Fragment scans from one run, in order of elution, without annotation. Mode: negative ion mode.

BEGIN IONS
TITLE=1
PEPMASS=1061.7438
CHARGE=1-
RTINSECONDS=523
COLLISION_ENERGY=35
112.985 100
234.822 64
237.011 77
256.947 70
264.223 74
330.323 83
353.073 78
374.906 72
432.319 79
581.385 78
END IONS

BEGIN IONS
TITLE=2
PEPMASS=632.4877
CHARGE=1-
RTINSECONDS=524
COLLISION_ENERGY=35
173.403 29
173.413 6
356.279 100
END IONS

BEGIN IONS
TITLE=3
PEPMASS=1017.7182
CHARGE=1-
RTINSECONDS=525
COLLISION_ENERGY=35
112.985 100
151.841 26
170.816 26
177.218 26
189.121 26
220.747 26
240.100 28
431.121 32
481.111 31
829.148 32
END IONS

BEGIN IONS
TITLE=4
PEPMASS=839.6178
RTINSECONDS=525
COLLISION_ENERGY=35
98.130 41
105.906 56
128.888 51
129.974 58
134.067 67
161.142 73
225.285 74
266.988 69
479.521 100
792.694 76
END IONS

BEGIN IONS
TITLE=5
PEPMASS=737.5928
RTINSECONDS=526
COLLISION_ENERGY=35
97.065 51
124.943 57
152.806 71
161.133 66
173.889 70
191.967 68
217.744 88
370.895 88
374.966 86
399.865 100
END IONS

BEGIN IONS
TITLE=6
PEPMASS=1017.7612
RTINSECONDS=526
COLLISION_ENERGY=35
109.145 14
112.985 100
207.959 21
236.042 21
242.885 19
252.171 21
281.246 28
282.760 21
330.905 24
514.895 24
END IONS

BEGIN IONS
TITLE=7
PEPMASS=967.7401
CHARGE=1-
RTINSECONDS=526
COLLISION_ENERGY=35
112.985 14
120.868 15
122.128 15
162.063 19
255.232 100
281.246 33
339.240 23
381.432 25
554.399 24
859.518 23
END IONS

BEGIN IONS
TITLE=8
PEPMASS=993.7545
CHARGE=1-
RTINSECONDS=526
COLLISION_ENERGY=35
112.985 22
260.736 23
281.247 100
370.839 31
483.788 30
553.176 34
680.824 31
706.605 30
891.092 36
986.732 29
END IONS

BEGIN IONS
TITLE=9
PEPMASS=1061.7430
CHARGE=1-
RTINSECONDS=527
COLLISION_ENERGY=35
112.075 66
112.985 71
116.980 63
202.225 74
237.729 83
278.282 82
453.927 95
717.174 100
907.797 99
908.589 88
END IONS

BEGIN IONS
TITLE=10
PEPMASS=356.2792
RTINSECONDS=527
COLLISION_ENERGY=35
70.966 68
72.091 73
78.874 86
84.990 87
122.057 99
350.234 100
356.279 83
END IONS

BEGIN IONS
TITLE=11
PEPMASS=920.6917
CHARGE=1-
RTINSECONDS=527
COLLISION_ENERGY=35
255.233 7
413.147 7
431.121 7
481.405 7
568.625 8
741.606 18
742.607 100
776.548 10
794.555 13
874.703 46
END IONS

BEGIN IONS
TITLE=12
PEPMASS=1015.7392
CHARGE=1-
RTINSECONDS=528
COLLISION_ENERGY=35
112.985 100
122.154 42
140.995 43
180.065 44
181.112 40
185.080 46
186.196 46
255.179 51
509.056 54
995.392 55
END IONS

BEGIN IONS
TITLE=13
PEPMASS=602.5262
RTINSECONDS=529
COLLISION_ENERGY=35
79.936 100
204.872 86
285.025 83
314.247 80
329.984 97
348.238 95
461.478 86
581.611 91
END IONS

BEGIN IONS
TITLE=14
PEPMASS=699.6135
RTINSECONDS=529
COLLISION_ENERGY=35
203.800 77
499.417 95
515.473 89
561.893 100
610.787 89
END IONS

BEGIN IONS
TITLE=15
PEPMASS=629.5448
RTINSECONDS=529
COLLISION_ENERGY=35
86.988 71
122.107 71
122.898 71
133.855 71
141.076 75
275.318 73
302.905 74
381.370 100
487.451 92
548.099 72
END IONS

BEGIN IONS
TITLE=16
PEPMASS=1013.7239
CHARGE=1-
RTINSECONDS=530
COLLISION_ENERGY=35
390.371 4
646.612 9
790.652 6
808.668 8
970.715 100
END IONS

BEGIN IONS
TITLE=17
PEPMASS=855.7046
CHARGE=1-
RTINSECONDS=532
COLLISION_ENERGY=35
168.042 13
797.650 100
797.734 5
END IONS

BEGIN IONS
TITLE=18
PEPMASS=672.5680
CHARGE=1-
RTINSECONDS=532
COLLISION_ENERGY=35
275.102 43
416.223 51
417.280 46
494.313 44
595.874 50
626.411 49
655.658 44
672.565 100
END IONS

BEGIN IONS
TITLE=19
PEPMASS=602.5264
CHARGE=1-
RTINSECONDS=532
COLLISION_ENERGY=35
112.859 44
112.864 47
114.996 44
136.969 51
204.029 42
333.926 45
342.089 51
602.527 100
END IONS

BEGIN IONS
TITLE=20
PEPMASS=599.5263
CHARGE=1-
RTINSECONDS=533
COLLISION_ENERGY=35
93.113 14
94.893 16
165.151 15
174.955 15
199.210 16
261.770 15
334.100 16
463.272 100
553.320 32
599.527 27
END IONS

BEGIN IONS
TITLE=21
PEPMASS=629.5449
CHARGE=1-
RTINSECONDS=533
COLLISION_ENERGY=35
82.041 57
83.069 55
127.140 55
182.213 60
222.743 72
264.771 57
288.935 100
380.399 68
485.331 64
536.512 63
END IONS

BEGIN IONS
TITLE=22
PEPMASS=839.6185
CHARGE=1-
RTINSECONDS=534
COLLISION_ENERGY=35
109.013 44
162.837 59
181.097 66
265.101 75
281.247 79
324.849 75
422.684 83
521.116 75
590.520 83
703.557 100
END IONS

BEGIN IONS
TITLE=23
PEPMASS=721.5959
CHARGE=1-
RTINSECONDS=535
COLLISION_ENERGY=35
86.963 33
93.116 34
97.066 75
151.029 36
185.983 36
228.033 35
317.727 36
355.287 37
457.354 63
721.600 100
END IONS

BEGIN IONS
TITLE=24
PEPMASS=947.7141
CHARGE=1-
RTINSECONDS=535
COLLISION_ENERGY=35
95.962 54
109.986 56
125.070 61
134.872 58
134.958 54
136.053 52
229.744 72
341.971 76
883.701 100
END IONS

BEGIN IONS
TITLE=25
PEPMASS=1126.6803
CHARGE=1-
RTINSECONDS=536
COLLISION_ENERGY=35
107.889 28
112.985 59
122.116 35
168.030 42
236.817 45
481.343 47
583.860 49
622.925 50
944.702 100
1043.980 65
END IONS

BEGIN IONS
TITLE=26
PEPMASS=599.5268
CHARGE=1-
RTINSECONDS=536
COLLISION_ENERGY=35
122.094 18
144.970 18
224.763 18
360.669 18
365.255 17
384.008 18
389.935 17
451.340 21
463.271 100
553.321 55
END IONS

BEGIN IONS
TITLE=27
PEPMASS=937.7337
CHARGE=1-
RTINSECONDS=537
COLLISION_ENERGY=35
234.120 34
329.087 39
335.919 33
400.242 31
446.851 32
670.041 38
761.420 44
818.311 38
890.812 38
893.621 100
END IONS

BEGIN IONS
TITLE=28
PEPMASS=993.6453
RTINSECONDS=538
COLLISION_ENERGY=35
112.985 81
180.972 20
195.007 9
263.871 9
281.247 20
522.973 10
596.085 9
645.136 8
797.651 100
947.711 16
END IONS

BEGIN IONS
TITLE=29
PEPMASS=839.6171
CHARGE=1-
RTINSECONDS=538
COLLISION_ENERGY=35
107.032 44
122.116 62
193.144 67
255.231 100
288.890 80
375.127 66
420.143 76
437.874 75
525.544 87
733.659 80
END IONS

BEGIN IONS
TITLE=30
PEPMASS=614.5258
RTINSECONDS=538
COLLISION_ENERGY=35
122.015 83
147.121 100
158.132 89
270.982 85
289.312 92
346.754 87
END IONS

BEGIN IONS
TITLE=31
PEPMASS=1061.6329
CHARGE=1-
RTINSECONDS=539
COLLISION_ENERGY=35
112.985 100
248.959 47
369.305 18
383.669 20
390.076 21
451.540 24
698.496 19
705.825 23
797.643 21
1050.525 20
END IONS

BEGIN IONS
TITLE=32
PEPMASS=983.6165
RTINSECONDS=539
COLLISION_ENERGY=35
102.956 76
122.073 28
153.075 35
191.990 37
201.880 33
255.231 57
281.247 41
390.227 46
605.151 38
797.649 100
END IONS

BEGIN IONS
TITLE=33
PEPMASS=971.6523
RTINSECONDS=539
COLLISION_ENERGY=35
130.983 73
158.977 87
191.145 14
281.247 100
296.096 18
452.215 15
730.291 15
865.623 26
907.696 24
949.429 16
END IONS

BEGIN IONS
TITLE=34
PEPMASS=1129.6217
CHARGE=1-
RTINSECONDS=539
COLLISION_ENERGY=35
112.985 100
203.806 39
283.107 39
372.806 46
374.010 42
404.835 44
440.386 44
455.081 46
805.318 44
1004.713 43
END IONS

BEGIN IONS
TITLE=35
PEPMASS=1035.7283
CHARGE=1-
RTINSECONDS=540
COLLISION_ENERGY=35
112.985 100
153.923 51
262.279 56
277.072 56
337.197 52
401.429 63
729.434 58
779.840 53
851.950 73
923.596 54
END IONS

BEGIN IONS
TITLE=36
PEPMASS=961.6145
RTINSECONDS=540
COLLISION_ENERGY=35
118.965 10
146.960 45
174.955 100
186.157 11
205.090 11
228.257 11
309.082 11
405.960 10
468.070 13
700.789 14
END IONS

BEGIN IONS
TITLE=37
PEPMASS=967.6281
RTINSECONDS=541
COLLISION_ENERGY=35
112.985 88
180.972 32
209.117 22
255.232 100
281.247 75
517.374 21
597.135 20
706.840 19
771.636 88
947.076 20
END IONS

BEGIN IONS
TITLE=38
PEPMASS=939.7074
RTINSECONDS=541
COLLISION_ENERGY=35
172.189 21
182.043 22
216.771 26
255.231 51
414.304 28
460.463 36
476.438 28
761.420 42
893.621 100
904.285 26
END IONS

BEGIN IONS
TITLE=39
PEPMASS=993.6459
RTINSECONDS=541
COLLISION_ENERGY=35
112.985 100
168.042 12
176.001 7
180.972 22
199.126 6
244.778 9
281.247 40
428.820 8
448.049 10
797.651 91
END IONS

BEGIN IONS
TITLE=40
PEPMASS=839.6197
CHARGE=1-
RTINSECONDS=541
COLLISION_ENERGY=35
125.096 100
157.878 72
195.189 63
217.972 69
226.760 67
256.934 73
285.027 73
350.356 73
664.891 69
793.648 88
END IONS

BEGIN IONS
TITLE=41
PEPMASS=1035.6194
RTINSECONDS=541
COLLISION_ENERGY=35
112.985 100
210.258 19
226.849 25
233.040 18
417.101 20
419.080 19
519.137 20
701.570 20
723.782 22
933.582 24
END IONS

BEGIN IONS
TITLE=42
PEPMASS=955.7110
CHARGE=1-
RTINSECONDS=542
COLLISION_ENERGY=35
147.072 8
149.919 8
194.033 9
206.114 8
320.072 9
410.651 11
525.675 10
777.546 36
819.583 28
909.647 100
END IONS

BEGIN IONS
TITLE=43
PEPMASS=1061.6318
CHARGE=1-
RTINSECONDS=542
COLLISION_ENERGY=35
112.985 100
236.809 21
248.959 28
252.951 20
330.374 23
417.331 21
433.708 24
797.648 25
837.619 24
950.059 25
END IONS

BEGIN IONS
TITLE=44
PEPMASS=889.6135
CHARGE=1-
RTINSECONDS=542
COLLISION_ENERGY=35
102.956 77
168.022 26
246.244 26
254.036 29
446.272 30
472.287 29
528.628 29
771.633 100
778.610 29
836.886 35
END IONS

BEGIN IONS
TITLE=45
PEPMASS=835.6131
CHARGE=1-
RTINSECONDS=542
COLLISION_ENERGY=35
125.096 55
187.097 9
261.133 8
281.247 31
283.263 28
525.378 19
527.394 21
700.562 8
701.562 38
791.637 100
END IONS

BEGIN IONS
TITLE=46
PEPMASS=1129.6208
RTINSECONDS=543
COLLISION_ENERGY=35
112.985 66
160.962 68
190.082 98
520.352 89
561.479 83
565.938 84
621.600 100
938.006 98
END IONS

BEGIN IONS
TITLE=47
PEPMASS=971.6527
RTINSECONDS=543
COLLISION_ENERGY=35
130.983 44
158.978 93
280.691 25
281.247 100
428.309 24
541.632 24
577.171 24
581.490 24
582.655 32
907.705 45
END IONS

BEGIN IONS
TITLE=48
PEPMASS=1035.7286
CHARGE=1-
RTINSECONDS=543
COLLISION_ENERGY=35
112.985 100
231.227 19
303.154 19
448.001 20
497.753 20
508.549 19
529.457 19
728.060 18
831.034 19
1027.090 23
END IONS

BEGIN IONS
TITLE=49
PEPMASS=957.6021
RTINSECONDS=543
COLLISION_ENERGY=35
102.956 73
138.162 31
154.202 33
243.813 41
368.286 42
468.285 45
501.181 43
771.634 58
911.645 100
END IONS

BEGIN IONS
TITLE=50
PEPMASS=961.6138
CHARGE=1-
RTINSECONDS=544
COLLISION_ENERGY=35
118.966 10
146.960 53
174.955 100
233.208 4
667.766 4
784.729 4
784.999 4
END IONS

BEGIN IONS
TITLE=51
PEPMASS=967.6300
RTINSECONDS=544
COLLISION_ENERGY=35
112.985 100
168.042 10
180.972 18
209.117 17
255.231 51
281.247 50
336.007 11
424.940 9
771.635 72
859.178 10
END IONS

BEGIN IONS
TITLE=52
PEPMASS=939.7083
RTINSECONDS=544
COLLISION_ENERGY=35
235.945 35
255.231 33
295.791 31
302.336 30
395.270 31
761.420 44
793.844 36
879.990 40
893.622 100
906.493 30
END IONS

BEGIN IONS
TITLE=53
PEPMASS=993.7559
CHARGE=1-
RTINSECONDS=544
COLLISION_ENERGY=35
112.985 75
180.973 11
281.247 100
451.736 11
475.478 11
566.313 14
632.509 11
647.479 13
797.650 42
889.513 12
END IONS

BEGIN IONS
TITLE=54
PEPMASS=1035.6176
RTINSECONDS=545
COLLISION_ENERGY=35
112.985 100
148.887 12
175.201 12
261.251 16
312.795 12
513.759 16
585.409 16
959.304 18
970.203 18
1003.785 18
END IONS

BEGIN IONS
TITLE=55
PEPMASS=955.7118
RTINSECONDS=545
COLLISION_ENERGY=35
255.231 8
281.246 9
315.699 7
424.190 7
687.490 8
776.546 10
777.538 49
819.581 21
833.882 8
909.646 100
END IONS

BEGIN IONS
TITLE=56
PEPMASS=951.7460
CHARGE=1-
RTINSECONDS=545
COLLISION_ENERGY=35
164.926 100
187.795 60
253.926 68
263.282 60
281.247 98
344.370 73
424.782 69
583.634 70
840.202 73
941.748 71
END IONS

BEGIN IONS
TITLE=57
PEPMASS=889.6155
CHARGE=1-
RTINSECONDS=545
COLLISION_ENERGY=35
102.956 83
299.937 47
303.071 39
340.991 37
383.656 43
391.111 45
473.224 48
649.647 46
771.638 100
887.145 46
END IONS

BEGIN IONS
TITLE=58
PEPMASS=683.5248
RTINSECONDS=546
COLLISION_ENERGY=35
505.318 100
637.415 48
END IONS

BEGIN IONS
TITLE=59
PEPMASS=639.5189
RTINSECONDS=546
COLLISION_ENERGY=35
129.168 89
176.211 100
508.261 95
614.238 95
END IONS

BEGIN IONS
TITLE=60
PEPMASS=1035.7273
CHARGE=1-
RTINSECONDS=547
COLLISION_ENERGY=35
106.022 31
112.985 100
160.830 35
230.879 47
261.735 45
280.212 45
288.007 57
372.460 49
850.643 44
857.602 49
END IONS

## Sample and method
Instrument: Obitrap ID-X Tribrid
Method: HILIC, negative ESI, metabolomics
Run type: pooled QC
Run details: material: Bone
Project: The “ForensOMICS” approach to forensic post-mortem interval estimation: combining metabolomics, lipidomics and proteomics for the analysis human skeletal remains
